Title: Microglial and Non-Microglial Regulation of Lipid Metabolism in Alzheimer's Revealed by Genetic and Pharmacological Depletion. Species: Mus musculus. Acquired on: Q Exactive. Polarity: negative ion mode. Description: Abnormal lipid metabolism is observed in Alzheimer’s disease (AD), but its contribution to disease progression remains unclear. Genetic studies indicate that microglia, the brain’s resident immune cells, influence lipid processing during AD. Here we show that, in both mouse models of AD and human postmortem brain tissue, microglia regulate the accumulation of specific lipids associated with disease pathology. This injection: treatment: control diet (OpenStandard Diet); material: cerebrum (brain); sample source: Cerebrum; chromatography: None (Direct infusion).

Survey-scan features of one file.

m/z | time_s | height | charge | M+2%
768.954 | 116 | 4.9e4 | - | -
602.969 | 116 | 4.3e4 | - | -
572.306 | 127 | 1.6e5 | - | -
788.541 | 136 | 6.6e5 | - | -
836.531 | 136 | 3.5e5 | - | -
810.526 | 136 | 2.1e5 | 1 | -
749.993 | 136 | 5.3e4 | - | -
738.500 | 136 | 5.1e4 | - | -
786.526 | 137 | 2.7e5 | - | -
838.556 | 137 | 1.6e5 | - | -
974.784 | 137 | 1.1e5 | - | -
832.510 | 137 | 8.3e4 | - | -
909.546 | 137 | 8.0e4 | 1 | -
804.515 | 137 | 6.6e4 | - | -
679.357 | 137 | 6.6e4 | - | -
673.478 | 137 | 6.0e4 | 1 | -
941.802 | 137 | 5.1e4 | - | -
756.379 | 137 | 4.6e4 | 1 | -
791.935 | 137 | 4.5e4 | - | -
737.491 | 137 | 4.2e4 | - | -
878.494 | 144 | 5.4e4 | - | -
874.927 | 144 | 5.2e4 | - | -
701.510 | 144 | 5.2e4 | - | -
779.514 | 144 | 1.6e5 | - | -
748.524 | 145 | 4.8e4 | - | -
575.954 | 147 | 5.2e4 | - | -
559.455 | 151 | 5.6e4 | - | -
575.954 | 154 | 6.2e4 | - | -
794.893 | 154 | 4.5e4 | - | -
804.935 | 155 | 5.1e4 | - | -
701.439 | 155 | 5.8e4 | - | -
934.421 | 155 | 4.6e4 | - | -
848.541 | 156 | 1.5e5 | - | -
658.947 | 156 | 9.7e4 | - | -
784.935 | 156 | 8.6e4 | - | -
839.560 | 156 | 7.7e4 | - | -
828.896 | 156 | 7.7e4 | - | -
760.510 | 156 | 7.6e4 | - | -
619.413 | 156 | 7.6e4 | 2 | -
860.432 | 156 | 6.5e4 | - | -
944.883 | 156 | 5.4e4 | - | -
816.573 | 156 | 5.1e4 | - | -
890.636 | 156 | 9.5e4 | 1 | -
894.887 | 156 | 5.6e4 | - | -
600.510 | 156 | 4.9e4 | - | -
750.498 | 156 | 4.3e4 | - | -
862.605 | 157 | 5.7e4 | - | -
734.434 | 157 | 4.3e4 | - | -
761.993 | 157 | 4.0e4 | - | -
816.925 | 158 | 4.3e4 | - | -
868.948 | 160 | 7.7e4 | - | -
934.941 | 160 | 7.1e4 | - | -
618.964 | 160 | 6.8e4 | - | -
889.623 | 163 | 1.9e5 | - | -
741.940 | 163 | 1.1e5 | - | -
749.492 | 163 | 6.4e4 | - | -
837.533 | 163 | 5.4e4 | - | -
843.933 | 163 | 5.2e4 | - | -
833.514 | 163 | 4.9e4 | - | -
825.545 | 163 | 4.7e4 | - | -
806.494 | 163 | 4.7e4 | 1 | -
711.364 | 163 | 4.5e4 | - | -
685.444 | 163 | 4.5e4 | - | -
608.283 | 163 | 2.5e5 | - | -
974.784 | 163 | 9.5e4 | 1 | -
950.919 | 163 | 9.0e4 | - | -
993.421 | 163 | 8.8e4 | - | -
849.544 | 163 | 8.0e4 | - | -
840.527 | 163 | 7.4e4 | - | -
983.916 | 163 | 7.2e4 | - | -
832.546 | 163 | 6.5e4 | - | -
674.945 | 163 | 6.1e4 | - | -
882.525 | 163 | 6.0e4 | - | -
878.599 | 163 | 5.7e4 | - | -
775.545 | 163 | 5.6e4 | - | -
623.295 | 163 | 5.4e4 | - | -
710.372 | 163 | 5.4e4 | - | -
878.494 | 163 | 5.3e4 | - | -
844.640 | 163 | 5.0e4 | 1 | -
681.471 | 163 | 4.8e4 | - | -
764.521 | 163 | 4.7e4 | - | -
739.001 | 163 | 4.5e4 | - | -
600.510 | 163 | 4.4e4 | - | -
748.520 | 163 | 4.3e4 | 1 | -
572.306 | 167 | 1.9e5 | - | -
888.555 | 167 | 4.1e4 | - | -
761.491 | 167 | 4.3e4 | - | -
568.967 | 172 | 9.4e4 | - | -
602.969 | 172 | 4.2e4 | - | -
793.936 | 173 | 5.7e4 | 1 | -
628.909 | 173 | 1.1e5 | - | -
626.443 | 174 | 1.9e5 | - | -
759.432 | 174 | 1.5e5 | - | -
833.926 | 174 | 1.4e5 | - | -
733.933 | 174 | 1.0e5 | - | -
774.935 | 174 | 1.0e5 | - | -
761.898 | 174 | 9.7e4 | - | -
668.443 | 174 | 9.1e4 | - | -
961.884 | 174 | 8.8e4 | - | -
588.953 | 174 | 7.4e4 | - | -
651.442 | 174 | 7.2e4 | - | -
701.439 | 174 | 6.8e4 | 2 | -
688.946 | 174 | 6.7e4 | - | -
977.880 | 174 | 6.0e4 | 1 | -
620.943 | 174 | 5.5e4 | - | -
918.426 | 174 | 4.8e4 | - | -
633.939 | 174 | 4.4e4 | - | -
592.946 | 174 | 1.8e6 | 1 | -
559.951 | 174 | 1.7e6 | 1 | -
642.943 | 174 | 1.7e6 | 1 | -
609.947 | 174 | 1.6e6 | 1 | -
692.940 | 174 | 1.4e6 | - | -
659.944 | 174 | 1.2e6 | - | -
742.937 | 174 | 1.1e6 | 1 | -
725.935 | 174 | 1.0e6 | 1 | -
675.939 | 174 | 1.0e6 | 1 | -
775.932 | 174 | 9.4e5 | 1 | -
792.933 | 174 | 8.8e5 | - | -
825.929 | 174 | 8.7e5 | - | -
625.942 | 174 | 8.6e5 | 1 | 3
709.941 | 174 | 8.3e5 | 1 | -
875.925 | 174 | 7.5e5 | 1 | -
576.951 | 174 | 6.9e5 | 2 | -
842.929 | 174 | 6.7e5 | - | -
858.924 | 174 | 6.6e5 | - | -
908.921 | 174 | 6.0e5 | - | -
759.937 | 174 | 5.9e5 | - | -
808.928 | 174 | 5.5e5 | 1 | -
643.445 | 174 | 5.4e5 | - | -
575.945 | 174 | 5.3e5 | - | -
758.931 | 174 | 5.1e5 | - | -
567.948 | 174 | 4.4e5 | - | -
690.942 | 174 | 4.4e5 | 1 | -
584.949 | 174 | 4.4e5 | - | -
560.452 | 174 | 4.1e5 | - | -
693.442 | 174 | 4.0e5 | - | -
593.448 | 174 | 3.9e5 | - | -
610.449 | 174 | 3.9e5 | - | -
580.961 | 174 | 3.9e5 | 1 | -
790.936 | 174 | 3.8e5 | 1 | -
624.951 | 174 | 3.8e5 | - | -
617.945 | 174 | 3.8e5 | - | -
667.942 | 174 | 3.5e5 | - | -
590.949 | 174 | 3.5e5 | 1 | -
717.938 | 174 | 3.3e5 | - | -
941.917 | 174 | 3.3e5 | - | -
660.446 | 174 | 3.2e5 | - | -
776.434 | 174 | 3.2e5 | 2 | -
634.946 | 174 | 3.2e5 | - | -
743.438 | 174 | 3.2e5 | - | -
680.954 | 174 | 3.2e5 | 1 | -
726.437 | 174 | 3.0e5 | 2 | -
676.440 | 174 | 2.9e5 | 2 | -
708.934 | 174 | 2.9e5 | - | -
650.941 | 174 | 2.7e5 | 1 | -
890.929 | 174 | 2.7e5 | - | -
700.937 | 174 | 2.7e5 | 1 | -
876.427 | 174 | 2.7e5 | - | -
856.927 | 174 | 2.6e5 | 1 | -
843.431 | 174 | 2.4e5 | - | -
767.935 | 174 | 2.4e5 | - | -
800.930 | 174 | 2.4e5 | 1 | -
608.951 | 174 | 2.2e5 | - | -
684.942 | 174 | 2.2e5 | - | -
956.920 | 174 | 2.2e5 | - | -
710.444 | 174 | 2.1e5 | - | -
724.944 | 174 | 2.1e5 | - | -
990.922 | 174 | 2.1e5 | - | -
959.419 | 174 | 2.1e5 | 2 | -
926.424 | 174 | 2.1e5 | - | -
859.426 | 174 | 2.0e5 | 1 | -
850.927 | 174 | 2.0e5 | - | -
600.944 | 174 | 2.0e5 | - | -
817.932 | 174 | 1.9e5 | - | -
558.953 | 174 | 1.9e5 | - | -
780.948 | 174 | 1.9e5 | - | -
760.439 | 174 | 1.7e5 | - | -
740.939 | 174 | 1.7e5 | - | -
640.945 | 174 | 1.7e5 | - | -
809.429 | 174 | 1.7e5 | 1 | -
574.955 | 174 | 1.6e5 | - | -
900.923 | 174 | 1.6e5 | - | -
920.922 | 174 | 1.6e5 | 1 | 55
838.557 | 174 | 1.5e5 | - | -
883.923 | 174 | 1.5e5 | - | -
754.938 | 174 | 1.5e5 | 1 | 96
893.427 | 174 | 1.5e5 | - | -
601.950 | 174 | 1.4e5 | - | -
576.447 | 174 | 1.4e5 | - | -
734.939 | 174 | 1.3e5 | 2 | -
630.958 | 174 | 1.3e5 | - | -
654.945 | 174 | 1.3e5 | 1 | 64
824.937 | 174 | 1.3e5 | - | -
974.914 | 174 | 1.2e5 | - | -
678.905 | 174 | 1.2e5 | - | -
618.446 | 174 | 1.2e5 | - | -
778.899 | 174 | 1.2e5 | - | -
892.422 | 174 | 1.1e5 | - | -
840.932 | 174 | 1.1e5 | - | -
906.923 | 174 | 1.1e5 | 1 | -
